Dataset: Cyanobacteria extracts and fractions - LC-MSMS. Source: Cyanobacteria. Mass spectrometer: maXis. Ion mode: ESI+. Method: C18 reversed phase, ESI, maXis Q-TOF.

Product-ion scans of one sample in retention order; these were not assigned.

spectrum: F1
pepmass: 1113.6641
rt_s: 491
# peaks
311.249 ... 12
313.262 ... 5
335.244 ... 5
337.261 ... 9
573.483 ... 5
573.516 ... 6
574.493 ... 6
687.321 ... 7
776.545 ... 5
791.537 ... 13
792.528 ... 8
831.403 ... 9
833.415 ... 18
834.444 ... 7
835.434 ... 9
935.583 ... 5
1113.663 ... 999

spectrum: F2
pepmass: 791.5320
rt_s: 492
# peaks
194.982 ... 22
263.219 ... 10
277.201 ... 8
313.259 ... 24
319.213 ... 12
335.247 ... 9
339.276 ... 9
422.172 ... 19
495.290 ... 51
496.291 ... 22
497.307 ... 22
509.271 ... 36
510.271 ... 17
511.283 ... 60
512.289 ... 18
521.307 ... 18
523.325 ... 37
524.328 ... 16
537.303 ... 19
613.481 ... 8
789.518 ... 48
791.531 ... 999

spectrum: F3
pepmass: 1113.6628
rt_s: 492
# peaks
313.262 ... 6
314.265 ... 8
336.251 ... 5
574.486 ... 8
775.536 ... 7
833.421 ... 8
835.439 ... 22
836.436 ... 9
857.422 ... 7
859.430 ... 6
1113.662 ... 999

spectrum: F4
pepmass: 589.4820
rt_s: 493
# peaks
95.055 ... 118
107.054 ... 83
109.070 ... 222
121.073 ... 147
123.088 ... 151
133.076 ... 117
135.091 ... 220
161.108 ... 110
163.124 ... 99
187.126 ... 82
243.193 ... 146
261.206 ... 428
262.209 ... 82
311.247 ... 260
313.262 ... 999
314.265 ... 158
335.247 ... 719
336.251 ... 166
499.451 ... 99
573.485 ... 331
574.491 ... 83
589.482 ... 175

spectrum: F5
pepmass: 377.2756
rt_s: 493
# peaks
91.021 ... 265
93.036 ... 327
95.053 ... 375
105.039 ... 884
107.055 ... 283
109.072 ... 368
119.057 ... 888
121.071 ... 307
131.058 ... 577
133.074 ... 680
143.059 ... 517
145.075 ... 999
147.092 ... 652
156.069 ... 284
157.077 ... 620
159.093 ... 646
169.078 ... 387
171.095 ... 318
173.110 ... 314
175.126 ... 344
183.095 ... 331
185.110 ... 275

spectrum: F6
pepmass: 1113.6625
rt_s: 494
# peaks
208.040 ... 8
311.247 ... 5
313.262 ... 11
335.250 ... 10
337.261 ... 11
486.352 ... 8
835.438 ... 30
836.439 ... 15
857.419 ... 8
858.413 ... 7
962.602 ... 6
1113.663 ... 999

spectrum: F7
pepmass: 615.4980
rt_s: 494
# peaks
95.052 ... 101
107.055 ... 90
109.070 ... 142
121.072 ... 172
123.088 ... 90
133.074 ... 96
135.090 ... 108
147.091 ... 119
149.108 ... 80
161.109 ... 126
163.126 ... 80
173.110 ... 110
261.206 ... 218
335.249 ... 328
336.253 ... 88
337.263 ... 410
339.279 ... 81
523.448 ... 94
541.461 ... 90
597.488 ... 285
598.487 ... 113
615.497 ... 999

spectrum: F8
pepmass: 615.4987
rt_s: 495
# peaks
95.053 ... 153
107.057 ... 161
109.070 ... 179
121.073 ... 180
123.089 ... 118
135.089 ... 116
147.091 ... 185
149.107 ... 262
161.109 ... 152
261.206 ... 185
263.222 ... 105
284.996 ... 108
311.248 ... 190
335.249 ... 337
337.262 ... 589
338.267 ... 185
339.278 ... 152
357.056 ... 167
542.464 ... 110
597.491 ... 316
599.498 ... 150
615.497 ... 999

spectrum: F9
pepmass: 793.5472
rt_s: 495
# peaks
313.265 ... 20
495.290 ... 16
497.306 ... 122
498.309 ... 27
537.300 ... 46
538.310 ... 13
791.533 ... 380
793.547 ... 999

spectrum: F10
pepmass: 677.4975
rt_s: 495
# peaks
184.866 ... 26
329.952 ... 29
335.206 ... 60
336.212 ... 28
365.254 ... 55
366.256 ... 44
368.278 ... 33
369.278 ... 37
398.250 ... 22
400.223 ... 31
402.230 ... 44
422.199 ... 32
617.476 ... 385
618.480 ... 121
619.481 ... 27
642.468 ... 30
645.483 ... 22
646.508 ... 24
674.456 ... 34
674.505 ... 41
675.484 ... 55
677.498 ... 999

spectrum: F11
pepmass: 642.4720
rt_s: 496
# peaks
348.244 ... 75
349.234 ... 35
350.266 ... 50
366.254 ... 999
367.258 ... 218
368.270 ... 948
369.273 ... 143
388.238 ... 362
389.242 ... 112
390.256 ... 142
639.447 ... 31
640.464 ... 77
642.471 ... 469

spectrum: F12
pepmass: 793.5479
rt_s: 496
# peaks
495.291 ... 33
497.305 ... 140
498.310 ... 49
523.326 ... 35
537.301 ... 55
791.533 ... 736
793.547 ... 999

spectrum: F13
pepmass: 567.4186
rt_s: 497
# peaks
119.057 ... 212
121.072 ... 150
133.037 ... 999
133.074 ... 230
139.086 ... 148
143.059 ... 142
145.076 ... 335
147.091 ... 158
157.077 ... 322
159.094 ... 234
171.094 ... 154
173.109 ... 192
175.126 ... 164
183.095 ... 154
185.111 ... 204
197.113 ... 182
203.124 ... 706
205.139 ... 156
209.115 ... 177
465.225 ... 161
503.240 ... 189
535.270 ... 352

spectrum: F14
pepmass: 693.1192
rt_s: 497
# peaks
223.046 ... 9
225.037 ... 7
227.024 ... 8
299.049 ... 11
349.224 ... 11
350.260 ... 39
365.257 ... 10
366.255 ... 39
368.270 ... 42
369.272 ... 7
384.267 ... 14
406.251 ... 12
412.297 ... 8
417.028 ... 17
420.988 ... 12
608.333 ... 10
630.501 ... 9
631.502 ... 14
689.498 ... 10
690.526 ... 20
691.516 ... 61
693.119 ... 999

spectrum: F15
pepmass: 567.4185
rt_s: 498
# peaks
109.071 ... 168
119.056 ... 251
121.073 ... 160
133.038 ... 999
133.074 ... 287
139.084 ... 193
143.059 ... 139
145.076 ... 312
147.092 ... 291
157.077 ... 303
159.093 ... 251
171.094 ... 202
175.126 ... 261
185.111 ... 249
191.122 ... 150
197.111 ... 256
203.124 ... 434
205.141 ... 253
209.113 ... 265
465.225 ... 191
503.241 ... 231
535.270 ... 347

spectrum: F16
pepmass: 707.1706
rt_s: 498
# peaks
223.048 ... 23
224.047 ... 10
225.039 ... 10
284.995 ... 13
286.997 ... 8
299.050 ... 16
300.050 ... 8
301.047 ... 16
341.010 ... 8
355.060 ... 33
356.062 ... 32
357.060 ... 49
358.062 ... 14
359.019 ... 13
359.057 ... 9
360.020 ... 9
361.017 ... 19
368.269 ... 8
372.093 ... 9
373.091 ... 14
431.081 ... 20
707.171 ... 999

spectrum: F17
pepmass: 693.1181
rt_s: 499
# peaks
144.040 ... 44
348.248 ... 38
349.232 ... 42
350.259 ... 43
357.057 ... 62
359.061 ... 56
361.016 ... 39
366.256 ... 447
367.259 ... 72
368.272 ... 57
384.271 ... 58
406.249 ... 48
412.293 ... 62
561.251 ... 37
608.333 ... 368
609.340 ... 145
614.485 ... 91
621.269 ... 55
631.486 ... 46
690.523 ... 72
691.513 ... 164
693.116 ... 999

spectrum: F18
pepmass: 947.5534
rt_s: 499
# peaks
657.347 ... 92
911.577 ... 963
912.579 ... 457
913.581 ... 132
914.584 ... 35
947.555 ... 999

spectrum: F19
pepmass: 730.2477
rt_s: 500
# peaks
223.046 ... 446
225.025 ... 184
284.998 ... 209
285.024 ... 322
297.070 ... 191
299.049 ... 392
311.247 ... 749
313.262 ... 224
341.009 ... 278
355.060 ... 999
356.061 ... 431
357.059 ... 288
359.020 ... 644
360.021 ... 295
361.017 ... 227
371.092 ... 425
429.082 ... 471
430.082 ... 246
467.097 ... 465
468.097 ... 213
541.119 ... 372
542.119 ... 173

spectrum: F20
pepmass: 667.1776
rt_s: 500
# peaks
73.011 ... 88
147.040 ... 90
149.020 ... 196
167.033 ... 167
207.013 ... 70
221.066 ... 133
225.025 ... 263
239.078 ... 256
266.985 ... 80
284.997 ... 202
299.050 ... 170
341.008 ... 446
342.009 ... 139
343.003 ... 90
355.061 ... 317
356.061 ... 106
359.020 ... 999
360.020 ... 318
361.018 ... 183
429.083 ... 280
430.084 ... 108
431.081 ... 73

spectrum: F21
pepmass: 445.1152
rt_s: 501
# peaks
73.011 ... 240
91.025 ... 85
147.040 ... 266
149.020 ... 586
150.021 ... 72
167.032 ... 484
168.032 ... 79
207.014 ... 137
223.045 ... 82
225.025 ... 552
226.026 ... 108
284.998 ... 64
299.050 ... 89
324.975 ... 191
325.975 ... 77
341.007 ... 470
342.009 ... 169
342.990 ... 213
343.990 ... 79
359.019 ... 999
360.020 ... 339
361.018 ... 208

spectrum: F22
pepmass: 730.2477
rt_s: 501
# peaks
149.020 ... 166
167.033 ... 167
223.046 ... 428
225.026 ... 203
239.078 ... 175
284.996 ... 264
299.049 ... 335
311.247 ... 545
312.251 ... 133
341.009 ... 243
355.061 ... 999
356.061 ... 487
357.059 ... 278
359.020 ... 789
360.020 ... 396
361.019 ... 239
371.092 ... 335
372.095 ... 153
429.082 ... 452
430.084 ... 313
431.082 ... 219
547.470 ... 136

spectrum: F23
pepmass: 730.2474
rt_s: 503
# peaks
149.019 ... 185
167.032 ... 161
223.046 ... 402
225.024 ... 239
239.077 ... 140
284.996 ... 269
285.025 ... 145
299.050 ... 339
311.245 ... 511
341.008 ... 240
355.061 ... 999
356.061 ... 379
357.060 ... 257
359.020 ... 682
360.020 ... 305
361.018 ... 182
371.092 ... 275
372.094 ... 144
429.083 ... 414
430.082 ... 217
467.097 ... 311
541.119 ... 224

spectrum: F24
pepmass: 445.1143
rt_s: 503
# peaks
73.011 ... 232
91.025 ... 115
147.040 ... 290
149.019 ... 631
167.032 ... 539
168.034 ... 81
207.012 ... 145
223.046 ... 73
225.025 ... 604
226.025 ... 131
239.079 ... 74
284.999 ... 62
299.049 ... 95
324.977 ... 184
325.976 ... 89
341.008 ... 391
342.008 ... 126
342.990 ... 281
343.989 ... 81
359.019 ... 999
360.020 ... 355
361.018 ... 186

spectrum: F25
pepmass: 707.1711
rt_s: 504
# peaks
223.046 ... 24
224.047 ... 12
225.040 ... 17
281.038 ... 11
284.996 ... 18
285.998 ... 10
286.994 ... 14
299.050 ... 29
300.051 ... 16
301.047 ... 22
343.006 ... 12
355.060 ... 44
356.061 ... 39
357.059 ... 66
358.058 ... 18
359.019 ... 19
360.020 ... 15
361.018 ... 27
372.095 ... 10
373.090 ... 15
431.081 ... 17
707.170 ... 999

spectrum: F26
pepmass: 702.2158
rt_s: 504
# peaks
149.019 ... 82
223.046 ... 376
224.047 ... 81
225.026 ... 168
266.985 ... 91
281.037 ... 132
284.996 ... 273
285.998 ... 79
297.070 ... 85
299.049 ... 430
300.051 ... 112
341.008 ... 145
355.061 ... 999
356.061 ... 358
357.059 ... 180
359.019 ... 406
360.020 ... 143
361.017 ... 81
371.092 ... 259
372.093 ... 100
429.083 ... 236
430.083 ... 102

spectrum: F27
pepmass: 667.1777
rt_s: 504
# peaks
73.011 ... 104
147.040 ... 90
149.020 ... 190
167.032 ... 191
207.013 ... 68
221.066 ... 119
225.025 ... 258
239.078 ... 233
266.985 ... 72
284.997 ... 199
299.049 ... 165
341.009 ... 363
342.008 ... 124
343.000 ... 74
355.060 ... 300
356.062 ... 117
359.019 ... 999
360.020 ... 283
361.017 ... 166
366.255 ... 78
429.082 ... 266
430.083 ... 104

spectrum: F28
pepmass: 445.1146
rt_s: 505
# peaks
73.011 ... 331
91.025 ... 132
147.040 ... 323
149.020 ... 693
167.032 ... 496
168.033 ... 92
207.013 ... 151
223.045 ... 84
225.024 ... 666
226.025 ... 136
284.997 ... 100
299.050 ... 119
324.976 ... 200
326.973 ... 64
341.008 ... 617
342.010 ... 131
342.991 ... 253
343.991 ... 84
344.987 ... 121
359.019 ... 999
360.021 ... 462
361.018 ... 245

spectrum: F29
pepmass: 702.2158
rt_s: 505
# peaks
149.019 ... 81
167.032 ... 91
223.046 ... 457
224.047 ... 82
225.026 ... 192
266.984 ... 112
281.038 ... 153
284.996 ... 312
297.070 ... 104
299.050 ... 494
300.050 ... 131
341.007 ... 159
355.060 ... 999
356.061 ... 331
357.059 ... 199
359.019 ... 448
360.020 ... 136
361.017 ... 70
371.092 ... 234
372.093 ... 87
429.082 ... 237
430.083 ... 100

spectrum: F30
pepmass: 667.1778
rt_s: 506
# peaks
73.011 ... 106
147.040 ... 111
149.020 ... 185
167.033 ... 195
221.066 ... 137
225.025 ... 276
239.079 ... 260
284.996 ... 198
299.049 ... 149
341.008 ... 432
342.008 ... 120
342.998 ... 82
355.061 ... 331
356.061 ... 112
359.020 ... 999
360.020 ... 316
361.018 ... 178
366.256 ... 107
368.269 ... 82
429.082 ... 261
430.082 ... 95
665.335 ... 247

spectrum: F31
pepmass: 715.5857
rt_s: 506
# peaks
84.010 ... 79
96.012 ... 89
126.027 ... 419
144.040 ... 999
254.233 ... 92
272.244 ... 82
348.280 ... 325
349.280 ... 102
360.281 ... 85
366.291 ... 434
367.289 ... 180
378.292 ... 506
379.293 ... 101
408.305 ... 177
409.307 ... 64
410.284 ... 96
426.315 ... 410
427.320 ... 137
697.573 ... 279
698.579 ... 160
712.167 ... 380
713.165 ... 200

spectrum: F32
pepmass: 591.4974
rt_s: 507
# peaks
81.035 ... 92
95.053 ... 136
109.071 ... 150
121.073 ... 113
123.089 ... 113
135.090 ... 113
137.105 ... 77
149.107 ... 83
237.205 ... 74
263.222 ... 143
311.246 ... 999
312.250 ... 193
313.260 ... 209
337.263 ... 827
338.266 ... 160
339.277 ... 90
499.448 ... 90
517.459 ... 92
573.486 ... 491
574.491 ... 194
575.500 ... 77
591.497 ... 199

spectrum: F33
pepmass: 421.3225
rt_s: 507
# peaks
144.070 ... 7
148.998 ... 19
361.299 ... 196
362.302 ... 45
363.304 ... 14
421.322 ... 999

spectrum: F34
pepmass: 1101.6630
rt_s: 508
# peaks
163.037 ... 15
313.261 ... 16
337.260 ... 13
576.505 ... 19
821.415 ... 18
845.425 ... 13
937.595 ... 384
938.594 ... 150
939.595 ... 38
1101.663 ... 999

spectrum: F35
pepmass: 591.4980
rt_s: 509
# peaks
81.035 ... 100
95.053 ... 172
109.071 ... 138
121.072 ... 141
123.089 ... 112
135.090 ... 129
137.106 ... 100
149.107 ... 81
163.124 ... 74
245.211 ... 83
263.222 ... 133
311.247 ... 999
312.251 ... 211
313.260 ... 103
337.264 ... 723
338.268 ... 177
339.277 ... 81
499.448 ... 112
517.457 ... 100
573.486 ... 544
574.489 ... 216
591.498 ... 214

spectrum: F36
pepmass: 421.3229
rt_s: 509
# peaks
143.065 ... 65
148.997 ... 123
361.301 ... 315
421.321 ... 999

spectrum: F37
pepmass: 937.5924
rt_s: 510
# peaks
311.246 ... 9
655.332 ... 7
657.347 ... 60
658.351 ... 20
659.357 ... 7
683.364 ... 23
684.367 ... 10
775.536 ... 12
776.541 ... 5
797.521 ... 13
798.523 ... 11
934.189 ... 26
935.190 ... 32
937.592 ... 999

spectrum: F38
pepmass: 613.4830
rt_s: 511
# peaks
95.052 ... 166
109.070 ... 155
119.057 ... 155
131.059 ... 145
135.090 ... 309
147.090 ... 161
159.091 ... 136
161.110 ... 157
223.046 ... 203
261.206 ... 166
284.997 ... 223
299.053 ... 170
333.233 ... 178
335.246 ... 387
337.263 ... 153
339.279 ... 160
340.284 ... 142
355.062 ... 681
356.063 ... 146
595.469 ... 251
611.423 ... 190
613.483 ... 999

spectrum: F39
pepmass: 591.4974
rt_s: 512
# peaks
95.053 ... 141
109.071 ... 115
121.073 ... 98
123.088 ... 77
135.089 ... 81
149.108 ... 83
163.125 ... 78
239.222 ... 66
243.195 ... 107
261.206 ... 303
262.210 ... 73
311.246 ... 326
313.262 ... 999
314.266 ... 248
317.236 ... 79
335.247 ... 512
336.251 ... 126
337.263 ... 180
339.280 ... 78
573.486 ... 291
574.490 ... 142
591.499 ... 121

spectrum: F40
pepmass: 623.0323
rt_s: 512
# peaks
289.929 ... 42
331.942 ... 87
351.950 ... 84
353.946 ... 38
366.255 ... 38
393.963 ... 134
413.970 ... 106
415.968 ... 97
455.984 ... 138
457.979 ... 51
475.988 ... 153
477.986 ... 296
540.004 ... 790
541.008 ... 104
558.016 ... 253
623.031 ... 999

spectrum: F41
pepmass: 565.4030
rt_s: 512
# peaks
119.057 ... 77
133.038 ... 999
133.074 ... 56
134.041 ... 105
137.070 ... 54
139.085 ... 103
143.060 ... 52
145.076 ... 88
147.054 ... 56
147.092 ... 74
157.077 ... 98
159.092 ... 63
171.094 ... 69
185.111 ... 109
191.123 ... 74
197.112 ... 49
199.127 ... 43
203.123 ... 631
204.127 ... 104
209.114 ... 68
215.124 ... 85
217.141 ... 43

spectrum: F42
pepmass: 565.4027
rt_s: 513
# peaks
105.039 ... 62
119.056 ... 95
133.038 ... 999
133.074 ... 46
134.041 ... 96
137.069 ... 49
139.085 ... 95
145.076 ... 77
147.055 ... 52
147.091 ... 70
157.077 ... 110
159.092 ... 65
171.093 ... 62
173.110 ... 49
185.111 ... 102
191.122 ... 57
195.096 ... 44
197.111 ... 56
203.123 ... 553
204.126 ... 83
209.113 ... 66
215.125 ... 81

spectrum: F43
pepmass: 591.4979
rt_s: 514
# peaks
95.053 ... 134
107.055 ... 60
109.071 ... 116
121.073 ... 62
123.089 ... 66
135.090 ... 100
149.107 ... 79
161.108 ... 71
243.193 ... 65
261.207 ... 312
262.211 ... 76
311.247 ... 315
313.262 ... 999
314.265 ... 201
335.247 ... 510
336.250 ... 107
337.262 ... 129
339.280 ... 194
573.486 ... 134
574.489 ... 81
575.501 ... 143
591.498 ... 73

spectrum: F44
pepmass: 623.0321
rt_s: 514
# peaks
289.931 ... 49
331.943 ... 68
351.951 ... 62
366.255 ... 41
373.956 ... 46
393.964 ... 153
413.969 ... 93
415.965 ... 97
455.984 ... 145
457.980 ... 48
475.990 ... 150
477.985 ... 317
540.004 ... 809
541.008 ... 89
558.015 ... 289
623.032 ... 999

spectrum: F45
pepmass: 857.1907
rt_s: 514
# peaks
297.069 ... 26
299.046 ... 16
355.059 ... 46
356.062 ... 34
357.059 ... 29
359.019 ... 22
360.024 ... 16
430.081 ... 19
431.078 ... 17
601.270 ... 16
615.501 ... 52
616.494 ... 17
631.492 ... 41
632.494 ... 20
635.468 ... 101
721.182 ... 18
793.551 ... 64
794.543 ... 21
795.561 ... 24
799.539 ... 21
841.517 ... 15
857.190 ... 999

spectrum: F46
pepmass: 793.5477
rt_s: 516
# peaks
239.220 ... 6
313.263 ... 21
314.263 ... 7
319.214 ... 30
335.250 ... 5
337.263 ... 7
355.060 ... 12
497.304 ... 141
498.309 ... 38
511.280 ... 6
514.251 ... 9
537.303 ... 26
538.304 ... 12
539.315 ... 13
631.502 ... 7
791.530 ... 42
793.547 ... 999

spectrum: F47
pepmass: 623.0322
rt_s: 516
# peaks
331.945 ... 59
351.951 ... 58
366.259 ... 37
393.963 ... 148
413.971 ... 88
415.965 ... 84
455.983 ... 143
457.980 ... 41
475.989 ... 138
477.985 ... 252
540.004 ... 762
541.005 ... 68
558.015 ... 238
623.031 ... 999

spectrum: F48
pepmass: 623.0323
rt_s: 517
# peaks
289.930 ... 44
331.944 ... 83
351.952 ... 74
366.253 ... 51
368.272 ... 50
393.964 ... 162
413.971 ... 89
415.966 ... 104
455.982 ... 155
457.976 ... 43
475.989 ... 158
477.986 ... 282
540.004 ... 771
541.007 ... 91
558.016 ... 259
623.032 ... 999

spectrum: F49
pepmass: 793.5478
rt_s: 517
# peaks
313.265 ... 36
314.262 ... 9
319.214 ... 23
337.261 ... 10
339.279 ... 11
355.061 ... 16
429.083 ... 12
496.241 ... 31
497.251 ... 11
497.305 ... 145
498.310 ... 37
511.280 ... 11
514.256 ... 34
515.249 ... 14
523.318 ... 9
537.302 ... 31
538.301 ... 13
539.316 ... 31
540.323 ... 9
575.506 ... 11
791.521 ... 20
793.548 ... 999

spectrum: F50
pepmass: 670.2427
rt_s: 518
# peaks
144.040 ... 74
149.019 ... 39
266.160 ... 34
299.048 ... 61
325.166 ... 107
350.259 ... 130
351.264 ... 34
355.061 ... 87
356.060 ... 42
359.020 ... 104
366.255 ... 999
367.260 ... 263
368.271 ... 447
369.272 ... 96
388.239 ... 146
390.254 ... 69
574.484 ... 35
590.478 ... 154
591.484 ... 36
592.487 ... 48
667.462 ... 150
668.486 ... 300

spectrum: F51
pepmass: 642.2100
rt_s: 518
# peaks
223.046 ... 209
225.025 ... 107
237.062 ... 683
238.064 ... 146
239.064 ... 81
266.984 ... 100
281.037 ... 153
284.996 ... 282
285.997 ... 101
299.049 ... 448
300.050 ... 102
355.060 ... 999
356.061 ... 320
357.059 ... 182
359.019 ... 211
366.256 ... 535
367.259 ... 102
368.271 ... 115
371.093 ... 173
388.239 ... 368
389.243 ... 67
429.082 ... 98

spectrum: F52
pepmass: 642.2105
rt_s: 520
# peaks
73.010 ... 74
223.046 ... 234
225.026 ... 140
237.062 ... 813
238.063 ... 178
239.068 ... 76
266.984 ... 135
281.037 ... 183
284.996 ... 361
285.997 ... 86
299.049 ... 500
300.050 ... 117
341.008 ... 95
355.060 ... 999
356.061 ... 355
357.059 ... 203
359.020 ... 227
360.020 ... 74
366.255 ... 225
371.092 ... 158
388.238 ... 138
429.082 ... 100

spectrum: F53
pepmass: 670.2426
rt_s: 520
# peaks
73.011 ... 75
144.040 ... 91
149.020 ... 108
167.031 ... 111
221.065 ... 80
225.025 ... 121
237.063 ... 134
239.078 ... 176
284.999 ... 101
299.050 ... 169
355.060 ... 375
356.060 ... 159
357.058 ... 73
359.019 ... 247
366.256 ... 999
367.259 ... 308
368.269 ... 269
371.093 ... 83
388.239 ... 250
418.987 ... 115
590.479 ... 119
668.490 ... 185

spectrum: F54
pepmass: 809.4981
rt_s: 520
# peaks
495.289 ... 115
496.292 ... 39
519.289 ... 56
773.521 ... 999
774.525 ... 511
775.528 ... 114
809.499 ... 217

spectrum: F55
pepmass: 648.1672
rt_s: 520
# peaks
237.063 ... 66
238.063 ... 62
239.061 ... 66
299.049 ... 40
300.052 ... 37
301.047 ... 39
355.060 ... 39
356.061 ... 80
357.059 ... 118
358.059 ... 106
359.057 ... 42
366.255 ... 117
367.259 ... 67
368.271 ... 161
369.272 ... 37
388.236 ... 58
389.243 ... 35
390.252 ... 50
644.483 ... 46
645.488 ... 148
646.499 ... 121
648.167 ... 999

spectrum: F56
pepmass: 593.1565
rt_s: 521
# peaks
73.011 ... 179
149.019 ... 194
167.032 ... 192
221.067 ... 220
225.026 ... 159
239.079 ... 422
240.080 ... 100
266.984 ... 254
281.038 ... 228
284.996 ... 696
285.997 ... 154
286.993 ... 109
299.049 ... 686
300.050 ... 161
344.968 ... 116
355.061 ... 999
356.061 ... 305
357.059 ... 215
400.978 ... 150
418.987 ... 161
590.485 ... 101
591.461 ... 127

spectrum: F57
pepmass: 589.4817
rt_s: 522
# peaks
95.053 ... 144
107.054 ... 88
109.071 ... 173
121.072 ... 169
123.088 ... 135
135.089 ... 207
149.107 ... 177
163.124 ... 91
173.109 ... 117
243.195 ... 106
261.207 ... 520
262.210 ... 118
311.246 ... 999
312.251 ... 205
335.248 ... 683
336.251 ... 163
337.260 ... 94
497.432 ... 98
515.444 ... 122
571.470 ... 417
572.473 ... 225
589.481 ... 786

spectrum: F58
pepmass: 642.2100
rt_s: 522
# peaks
223.047 ... 124
225.027 ... 67
237.063 ... 573
238.062 ... 122
266.983 ... 65
281.035 ... 84
284.996 ... 191
299.049 ... 308
300.049 ... 81
341.009 ... 65
355.060 ... 596
356.061 ... 229
357.058 ... 122
359.020 ... 132
366.254 ... 999
367.258 ... 259
368.270 ... 574
369.272 ... 85
371.092 ... 97
388.239 ... 375
390.254 ... 160
429.085 ... 77

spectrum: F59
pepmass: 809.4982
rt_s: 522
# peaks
81.035 ... 45
95.054 ... 41
109.072 ... 41
123.088 ... 49
237.203 ... 55
243.193 ... 44
261.206 ... 269
262.213 ... 41
309.229 ... 93
311.246 ... 999
312.249 ... 193
335.247 ... 783
336.250 ... 137
337.264 ... 118
571.471 ... 327
572.476 ... 110
589.480 ... 192
590.489 ... 80
773.522 ... 377
774.524 ... 134
775.531 ... 53
809.493 ... 77

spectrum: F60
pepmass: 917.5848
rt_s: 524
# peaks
551.263 ... 999
552.268 ... 589
553.273 ... 143
579.259 ... 50
607.254 ... 71
608.262 ... 36
621.271 ... 83
622.271 ... 35
638.273 ... 66
639.282 ... 556
640.285 ... 193
641.287 ... 46
830.574 ... 102
831.579 ... 77
885.559 ... 34
917.585 ... 646
